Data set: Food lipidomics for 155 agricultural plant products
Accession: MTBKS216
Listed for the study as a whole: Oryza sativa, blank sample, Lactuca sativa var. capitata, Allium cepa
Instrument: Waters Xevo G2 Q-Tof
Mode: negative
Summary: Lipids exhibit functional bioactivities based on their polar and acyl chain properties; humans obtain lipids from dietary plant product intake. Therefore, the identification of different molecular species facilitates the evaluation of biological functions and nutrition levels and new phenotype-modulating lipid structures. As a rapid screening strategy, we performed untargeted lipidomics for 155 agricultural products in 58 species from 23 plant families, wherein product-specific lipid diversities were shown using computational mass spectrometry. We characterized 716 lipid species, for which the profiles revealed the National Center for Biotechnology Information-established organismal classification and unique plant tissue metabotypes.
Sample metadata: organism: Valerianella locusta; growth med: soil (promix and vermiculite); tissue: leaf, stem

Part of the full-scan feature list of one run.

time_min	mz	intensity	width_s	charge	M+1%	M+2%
7.42	537.557	5.5e2	3	-	-	-
7.42	691.439	3.3e2	3	-	-	-
7.42	187.941	2.2e2	2	-	-	-
7.42	669.448	8.6e2	3	-	-	-
7.42	219.841	5.2e2	2	-	-	-
7.42	1450.000	3.4e2	4	-	-	-
7.42	124.050	2.5e2	2	-	-	-
7.42	802.559	2.4e2	3	-	-	-
7.43	1447.953	5.1e2	2	-	-	-
7.43	868.599	2.4e2	3	-	-	-
7.44	1423.989	2.0e2	2	-	-	-
7.44	144.884	3.5e2	3	-	-	-
7.44	870.632	2.9e2	2	-	-	-
7.44	824.545	2.4e2	1	-	-	-
7.44	694.457	2.3e2	2	-	-	-
7.45	870.566	4.0e2	1	-	-	-
7.45	952.530	2.3e2	8	-	-	-
7.45	699.512	1.8e2	2	-	-	-
7.45	672.466	4.2e2	3	-	-	-
7.45	120.057	4.7e2	2	-	-	-
7.45	101.933	1.9e2	3	-	-	-
7.46	937.535	6.1e2	2	-	-	-
7.46	162.841	2.2e2	4	-	-	-
7.46	187.945	3.3e2	2	-	-	-
7.46	1423.985	3.2e2	2	-	-	-
7.46	1443.930	2.8e2	3	-	-	-
7.46	869.558	2.7e2	3	-	-	-
7.47	197.811	8.8e2	2	-	-	-
7.47	868.580	2.2e2	2	-	-	-
7.47	840.585	2.0e2	1	-	-	-
7.47	842.606	3.3e2	3	-	-	-
7.47	134.895	3.1e2	1	-	-	-
7.47	122.039	2.0e2	2	-	-	-
7.48	148.052	3.3e2	2	-	-	-
7.48	673.470	2.9e2	9	-	-	-
7.49	937.554	6.1e2	2	-	-	-
7.49	938.532	4.5e2	4	1	66	-
7.49	102.935	2.2e2	2	-	-	-
7.49	693.454	4.7e2	7	-	-	-
7.49	136.052	2.6e2	2	-	-	-
7.50	123.053	8.6e2	2	-	-	-
7.50	672.473	5.0e2	2	-	-	-
7.50	1445.929	3.7e2	3	-	-	-
7.50	142.882	3.9e2	5	-	-	-
7.50	1102.886	3.2e2	2	-	-	-
7.51	953.534	1.9e2	2	-	-	-
7.51	537.556	7.0e2	5	-	-	-
7.51	219.846	6.4e2	5	-	-	-
7.51	694.462	2.7e2	3	-	-	-
7.51	201.959	2.2e2	3	-	-	-
7.53	935.744	5.8e2	2	-	-	-
7.53	430.629	2.1e2	2	-	-	-
7.54	669.456	9.0e2	5	1	33	-
7.54	1450.001	4.2e2	4	-	-	-
7.54	951.529	3.6e2	3	-	-	-
7.54	802.556	3.2e2	2	-	-	-
7.55	1139.870	7.5e2	3	1	79	43
7.55	933.734	6.2e2	4	-	-	-
7.55	938.551	5.2e2	5	-	-	-
7.55	130.042	1.8e2	2	-	-	-
7.56	1447.966	8.1e2	3	1	53	-
7.56	975.823	3.6e2	4	1	83	-
7.56	952.513	3.5e2	3	-	-	-
7.56	1444.928	3.2e2	3	-	-	-
7.56	1127.867	2.0e2	3	-	-	-
7.56	101.933	1.8e2	5	-	-	-
7.56	537.442	1.8e2	4	-	-	-
7.56	723.485	4.0e2	4	-	-	-
7.57	945.772	6.0e2	6	-	-	-
7.57	691.434	3.9e2	4	-	-	-
7.57	134.036	2.8e2	1	-	-	-
7.57	699.500	2.8e2	2	-	-	-
7.57	162.836	2.5e2	7	-	-	-
7.57	697.488	8.6e2	6	-	-	-
7.57	937.536	7.1e2	3	1	71	35
7.57	696.468	5.8e2	6	-	-	-
7.57	1445.950	4.9e2	6	-	-	-
7.57	870.626	3.2e2	3	-	-	-
7.57	961.759	1.9e2	2	-	-	-
7.58	536.434	5.7e2	6	-	-	-
7.58	693.449	5.7e2	5	-	-	-
7.58	800.552	2.6e2	3	-	-	-
7.59	672.477	8.1e2	4	-	-	-
7.59	871.619	2.1e2	8	-	-	-
7.59	736.494	1.9e2	5	-	-	-
7.62	144.882	6.4e2	5	-	-	-
7.62	585.545	4.7e2	5	-	-	-
7.62	199.808	4.2e2	7	-	-	-
7.63	353.090	3.5e2	3	-	-	-
7.63	586.540	2.2e2	7	-	-	-
7.63	134.040	1.9e2	5	-	-	-
7.63	120.054	2.0e2	2	-	-	-
7.65	322.714	3.4e2	8	-	-	-
7.66	221.843	4.2e2	7	-	-	-
7.68	672.467	5.2e2	3	-	-	-
7.69	551.579	4.6e2	3	-	-	-
7.69	1116.867	2.4e2	3	-	-	-
7.69	123.055	2.0e2	4	-	-	-
7.70	136.052	3.4e2	3	-	-	-
7.70	148.048	2.6e2	3	-	-	-
